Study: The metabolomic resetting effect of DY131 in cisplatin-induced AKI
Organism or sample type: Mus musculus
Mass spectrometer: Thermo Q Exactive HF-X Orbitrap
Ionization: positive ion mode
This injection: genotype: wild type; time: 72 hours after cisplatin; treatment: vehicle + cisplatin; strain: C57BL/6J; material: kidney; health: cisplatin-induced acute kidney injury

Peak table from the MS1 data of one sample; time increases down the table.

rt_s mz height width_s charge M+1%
349 281.1 3.3e4 21 - -
349 261.1 2.4e4 5 - -
349 212.2 2.2e4 12 - -
350 268.0 3.9e5 4 1 21
350 186.1 3.2e5 3 - -
350 278.1 9.0e4 4 - -
350 333.2 5.7e4 4 - -
350 177.1 5.3e4 5 - -
350 306.0 4.3e4 7 - -
350 225.2 3.7e4 7 - -
350 252.1 3.0e4 21 - -
350 282.1 2.7e4 7 - -
351 166.1 7.1e4 8 - -
351 193.1 2.1e4 12 - -
352 159.2 1.7e5 4 - -
352 257.1 1.4e5 8 - -
353 84.1 3.0e5 6 - -
353 169.2 2.1e5 4 - -
353 100.1 1.6e5 16 - -
353 195.0 4.6e4 10 - -
354 228.1 3.3e5 4 - -
354 117.1 2.1e5 5 - -
354 256.1 1.6e5 10 - -
354 267.1 1.4e5 5 - -
354 200.1 1.4e5 4 - -
354 113.1 9.6e4 7 - -
354 457.2 4.7e4 6 - -
354 536.2 2.2e4 23 - -
354 180.1 2.1e4 21 - -
354 334.1 1.8e4 6 - -
355 148.0 3.1e5 13 - -
355 150.0 3.0e4 26 - -
355 308.2 1.7e4 17 - -
355 327.2 1.4e4 9 - -
355 72.1 1.4e4 19 - -
356 97.1 2.2e5 14 - -
356 90.1 2.2e5 6 - -
356 143.1 1.1e5 4 - -
356 168.1 8.3e4 15 - -
356 132.9 6.1e4 7 - -
356 288.2 5.3e4 14 - -
356 310.1 4.2e4 28 - -
356 306.2 2.5e4 4 - -
356 202.0 2.4e4 11 - -
356 354.2 2.2e4 9 - -
356 312.1 1.9e4 12 - -
357 241.1 1.4e5 4 - -
357 124.1 1.1e5 14 - -
357 216.1 8.8e4 4 - -
357 207.1 8.5e4 6 - -
357 237.2 5.3e4 12 - -
357 70.1 1.4e4 13 - -
357 309.2 1.2e4 7 - -
358 160.1 4.0e5 13 - -
358 145.1 8.0e4 24 - -
358 163.1 5.6e4 10 - -
358 195.1 2.3e4 8 - -
358 274.2 1.8e4 10 - -
358 250.1 1.8e4 8 - -
359 83.1 1.8e5 28 - -
359 101.1 1.6e5 26 - -
359 82.1 2.1e4 8 - -
360 87.1 2.5e5 19 - -
360 243.1 2.3e5 6 - -
360 208.2 2.3e5 28 - -
360 140.1 8.1e4 13 - -
360 95.1 7.0e4 27 - -
360 176.1 6.6e4 5 - -
360 201.1 6.6e4 6 - -
360 358.2 2.3e4 5 - -
361 112.1 2.2e5 25 - -
361 129.1 1.5e5 5 - -
361 178.1 9.6e4 5 - -
361 242.1 6.6e4 8 - -
361 89.1 6.2e4 42 - -
361 194.2 5.6e4 15 - -
361 149.1 3.2e4 26 - -
361 75.1 1.3e4 9 - -
362 125.1 1.1e5 26 - -
362 143.1 1.1e5 9 - -
362 113.0 7.0e4 9 - -
362 432.2 4.6e4 4 - -
362 189.1 4.0e4 6 - -
362 224.1 2.9e4 15 - -
362 234.1 2.8e4 11 - -
362 234.0 2.4e4 19 - -
363 128.1 2.6e5 27 - -
363 87.1 2.4e5 7 - -
363 190.1 2.1e5 6 - -
363 182.1 1.3e5 7 1 20
363 276.1 1.2e5 6 - -
363 335.1 2.4e4 6 - -
364 141.1 2.3e5 26 - -
364 241.2 1.4e5 10 - -
364 351.1 6.7e4 6 - -
364 236.1 4.7e4 13 - -
364 316.2 3.6e5 4 - -
364 103.1 3.0e5 6 - -
364 289.2 2.7e5 4 - -
364 92.0 1.0e5 4 - -
364 98.1 8.0e4 18 - -
364 223.0 8.0e4 6 - -
364 108.1 5.2e4 26 - -
364 337.1 5.0e4 5 - -
364 294.2 2.7e4 7 - -
365 346.2 4.0e5 6 - -
365 203.1 2.1e5 4 - -
365 81.0 4.5e4 12 - -
365 244.1 4.0e4 4 - -
365 225.2 3.9e4 13 - -
366 215.1 1.4e5 6 - -
367 291.0 1.9e5 4 - -
367 186.1 1.3e5 3 - -
367 86.1 8.8e4 29 - -
368 122.1 3.0e5 14 - -
370 322.0 3.7e5 4 - -
370 175.0 2.2e5 5 - -
371 285.0 2.9e5 7 - -
371 256.0 1.7e5 4 - -
372 591.9 1.4e5 5 - -
373 586.9 3.9e5 4 - -
373 203.0 1.9e5 6 - -
373 541.0 1.7e5 4 - -
374 356.9 3.9e5 5 - -
374 340.9 3.6e5 7 - -
374 162.7 3.0e5 6 - -
374 446.8 1.9e5 4 - -
375 261.1 2.6e5 5 - -
375 85.0 6.1e4 3 - -
376 204.1 4.1e5 5 - -
376 74.1 9.5e4 7 - -
377 188.1 1.1e5 4 - -
377 250.1 1.0e5 5 - -
378 126.1 1.4e5 28 - -
378 536.2 2.4e4 5 - -
379 382.2 6.6e4 6 - -
379 109.1 5.3e4 18 - -
380 141.1 2.0e5 22 - -
380 108.1 1.8e5 9 - -
380 97.1 1.2e5 30 - -
380 160.1 8.1e4 11 - -
380 127.1 7.9e4 19 - -
380 178.1 7.5e4 11 - -
380 155.1 6.1e4 26 - -
380 98.1 5.8e4 27 - -
380 256.3 4.9e4 5 - -
380 139.1 4.8e4 6 - -
380 237.2 4.5e4 6 - -
380 227.1 4.4e4 9 - -
380 189.1 3.0e4 6 - -
380 323.1 2.4e4 8 - -
381 175.1 4.0e5 4 - -
381 83.1 3.9e5 7 - -
381 244.1 3.5e5 8 - -
381 208.2 2.3e5 14 - -
381 165.0 2.2e5 9 - -
381 87.1 2.2e5 10 - -
381 266.1 1.6e5 3 1 24
381 251.1 1.4e5 5 - -
381 273.0 8.3e4 4 - -
381 177.1 6.4e4 4 - -
381 234.1 5.2e4 8 - -
381 332.2 5.1e4 4 - -
381 115.1 4.3e4 16 - -
381 344.0 3.7e4 13 - -
381 167.0 3.2e4 7 - -
381 280.1 2.7e4 5 - -
383 252.1 1.9e5 5 - -
383 212.1 1.7e5 5 - -
383 380.2 8.0e4 6 - -
383 173.1 4.3e4 14 - -
383 181.2 2.4e4 6 - -
383 201.0 1.5e4 13 - -
384 199.1 2.8e5 5 - -
384 197.1 1.9e5 8 - -
384 367.1 1.4e5 5 - -
384 143.1 1.1e5 6 - -
384 243.1 9.2e4 8 - -
384 386.1 4.3e4 12 - -
384 183.1 4.0e4 13 - -
384 296.1 3.1e4 6 - -
385 76.0 2.6e5 6 - -
385 157.1 1.9e5 26 - -
385 435.2 8.2e4 4 - -
385 139.1 6.6e4 8 - -
385 119.1 6.0e4 5 - -
385 566.2 3.9e4 10 - -
386 180.1 2.1e5 4 - -
386 294.0 1.4e5 6 - -
386 156.1 1.1e5 9 - -
386 226.2 9.4e4 4 - -
386 375.1 6.6e4 10 - -
386 202.0 6.4e4 4 - -
386 430.2 6.2e4 11 - -
386 328.2 5.4e4 4 - -
386 159.1 4.3e4 19 - -
386 402.1 2.6e4 5 - -
386 290.1 2.3e4 6 - -
387 137.1 1.4e5 29 - -
387 168.1 1.2e5 7 - -
387 110.1 5.4e4 15 - -
387 288.1 3.9e4 17 - -
387 223.0 2.8e4 12 - -
388 246.1 3.6e5 8 - -
388 158.1 4.8e4 6 - -
388 236.1 3.8e4 6 - -
388 297.1 3.6e4 6 - -
388 446.1 2.8e4 9 - -
388 298.1 2.8e4 9 - -
389 204.0 2.5e5 4 - -
389 270.0 1.6e5 4 - -
389 182.1 1.2e5 10 - -
389 184.1 9.3e4 4 - -
389 286.1 8.7e4 3 - -
389 213.1 8.2e4 16 - -
389 248.0 7.7e4 4 - -
389 224.1 6.9e4 5 - -
389 333.2 6.7e4 4 - -
389 270.1 4.0e4 5 - -
389 302.1 2.0e4 4 - -
389 330.2 3.7e5 4 - -
389 158.1 2.0e5 3 - -
389 150.0 4.3e4 9 - -
389 273.2 3.4e4 11 - -
389 272.1 2.9e4 6 - -
390 362.2 3.2e5 5 - -
390 122.1 3.0e5 15 - -
390 165.1 2.5e5 20 - -
390 260.1 2.3e5 7 - -
390 166.1 2.2e5 6 1 16
390 422.1 2.0e5 6 - -
390 138.1 5.1e4 6 - -
390 188.1 4.3e4 11 - -
390 142.1 4.2e4 16 - -
390 210.1 1.5e4 5 - -
391 206.1 1.9e5 6 - -
391 226.2 1.1e5 7 - -
391 232.1 1.1e5 6 - -
391 268.1 4.0e4 11 - -
392 288.2 7.4e4 22 - -
393 112.1 3.1e5 8 - -
393 95.1 1.2e5 7 - -
393 96.0 9.7e4 27 - -
393 292.1 8.1e4 5 - -
393 380.2 8.1e4 8 - -
393 237.2 6.6e4 15 - -
394 110.1 3.9e5 4 - -
394 280.1 1.8e5 3 - -
394 80.0 5.2e4 27 - -
395 274.1 3.1e5 4 - -
395 151.0 2.6e5 6 - -
395 203.1 1.8e5 5 - -
395 152.0 1.4e5 8 - -
395 187.0 1.1e5 6 - -
395 207.0 1.0e5 10 - -
395 129.6 5.7e4 6 - -
395 527.1 5.3e4 5 - -
396 220.1 3.4e5 5 - -
396 146.6 1.0e5 7 - -
396 336.2 6.7e4 6 - -
396 89.1 5.9e4 31 - -
397 379.1 3.1e5 12 - -
397 236.1 2.7e5 6 - -
397 221.0 2.0e5 4 - -
397 278.1 1.9e5 4 - -
397 113.1 1.3e5 6 - -
397 401.1 1.3e5 10 - -
397 95.1 8.5e4 8 - -
397 423.0 4.3e4 5 - -
398 208.1 1.3e5 6 - -
398 452.2 7.2e4 4 - -
399 262.1 2.8e5 6 - -
399 218.1 1.4e5 4 - -
399 204.1 6.5e4 5 - -
400 247.1 2.3e5 5 - -
400 200.1 2.0e5 5 - -
400 141.1 1.8e5 8 - -
400 307.0 1.1e5 16 - -
401 203.1 2.3e5 4 - -
401 328.2 1.6e5 4 - -
401 124.1 1.1e5 26 - -
401 237.2 7.4e4 5 - -
401 381.2 5.6e4 5 - -
402 216.1 1.7e5 4 - -
402 213.1 1.1e5 10 - -
402 325.1 9.2e4 4 - -
402 194.2 6.2e4 25 - -
402 362.2 3.3e5 7 - -
402 202.1 2.8e5 3 - -
402 382.1 2.7e5 5 - -
402 90.1 1.7e5 15 - -
402 186.1 1.3e5 4 - -
403 190.1 3.2e5 3 - -
407 140.0 2.8e5 6 - -
409 362.1 3.5e5 5 - -
409 233.1 1.7e5 4 - -
411 118.1 3.1e5 63 - -
411 385.1 1.8e5 6 - -
411 106.0 1.7e5 4 - -
411 155.1 1.2e5 4 - -
411 382.1 2.3e5 8 - -
411 272.1 1.8e5 4 - -
411 325.1 1.7e5 5 - -
411 91.1 1.5e5 5 - -
412 251.1 3.5e5 6 - -
412 122.1 3.4e5 7 - -
412 286.1 2.9e5 4 - -
412 190.1 1.9e5 5 - -
412 175.1 1.9e5 4 - -
412 275.1 1.6e5 4 - -
412 153.1 9.9e4 5 - -
413 318.2 3.4e5 5 - -
413 113.1 1.2e5 7 - -
413 129.1 1.1e5 15 - -
413 100.1 8.7e4 7 - -
414 99.0 3.3e5 5 - -
414 233.1 3.2e5 4 - -
414 173.0 2.8e5 3 - -
414 254.0 2.8e5 7 - -
414 140.0 2.5e5 6 - -
414 320.2 1.2e5 4 - -
415 376.2 2.7e5 7 - -
416 308.1 2.8e5 5 - -
416 144.1 1.9e5 6 - -
417 231.1 3.5e5 5 - -
417 213.1 3.2e5 12 - -
418 80.0 9.2e4 10 - -
418 402.1 6.2e4 8 - -
419 214.0 3.6e5 5 - -
419 404.1 2.5e5 6 - -
419 420.0 1.6e5 5 - -
419 89.0 1.3e5 14 - -
420 256.1 2.9e5 6 - -
420 312.1 2.7e5 5 - -
420 808.1 1.8e5 4 - -
420 203.1 1.1e5 6 - -
421 365.1 2.1e5 8 - -
421 296.1 1.3e5 6 - -
422 192.0 1.6e5 6 - -
422 237.2 1.0e5 24 - -
422 194.1 6.8e4 6 - -
422 127.1 4.9e4 41 - -
423 233.1 3.5e5 5 - -
424 208.2 3.4e5 38 - -
424 335.9 3.4e5 3 - -
424 412.2 1.4e5 5 - -
424 74.1 4.1e4 43 - -
425 225.2 1.9e5 39 - -
425 358.1 1.4e5 4 - -
426 285.0 2.3e5 4 - -
426 302.2 9.4e4 17 - -
426 153.1 7.8e4 6 - -
426 138.1 6.4e4 8 - -
426 115.1 4.3e4 25 - -
427 87.1 2.3e5 16 - -
427 141.1 1.8e5 89 - -
427 303.1 1.7e5 4 - -
427 88.0 1.6e5 6 - -
427 95.1 1.2e5 35 - -
427 190.1 9.4e4 5 - -
427 139.1 5.1e4 15 - -
428 91.1 1.2e5 24 - -
428 260.1 4.8e4 7 - -
429 292.1 4.0e5 4 - -
429 263.1 2.6e5 4 - -
429 320.1 2.2e5 3 - -
429 347.2 8.9e4 6 - -
429 234.1 4.3e4 19 - -
430 172.1 2.2e5 6 - -
430 236.1 1.2e5 5 - -
430 299.1 1.0e5 5 - -
430 361.1 6.4e4 7 - -
431 208.2 3.1e5 31 - -
431 364.2 2.7e5 4 - -
431 85.0 1.9e5 4 - -
431 185.1 1.3e5 5 - -
431 284.2 1.1e5 15 - -
431 186.1 8.9e4 6 - -
432 378.2 2.6e5 4 - -
432 189.1 1.0e5 4 - -
432 375.1 7.8e4 4 - -
432 195.0 4.0e4 9 - -
433 249.1 2.3e5 6 - -
433 492.0 1.1e5 5 - -
433 108.1 8.1e4 39 - -
433 199.0 3.8e4 18 - -
433 359.1 3.2e4 8 - -
434 340.1 2.8e4 7 - -
435 318.2 1.8e5 3 - -
435 109.1 9.8e4 43 - -
435 839.1 4.5e4 9 - -
435 213.1 2.6e5 7 - -
435 338.1 1.3e5 6 - -
435 93.0 5.0e4 27 - -
435 167.1 3.8e4 37 - -
435 270.1 2.5e4 7 - -
435 183.1 1.8e4 6 - -
436 314.1 1.5e5 5 - -
436 428.0 1.2e5 5 - -
436 545.1 7.1e4 4 - -
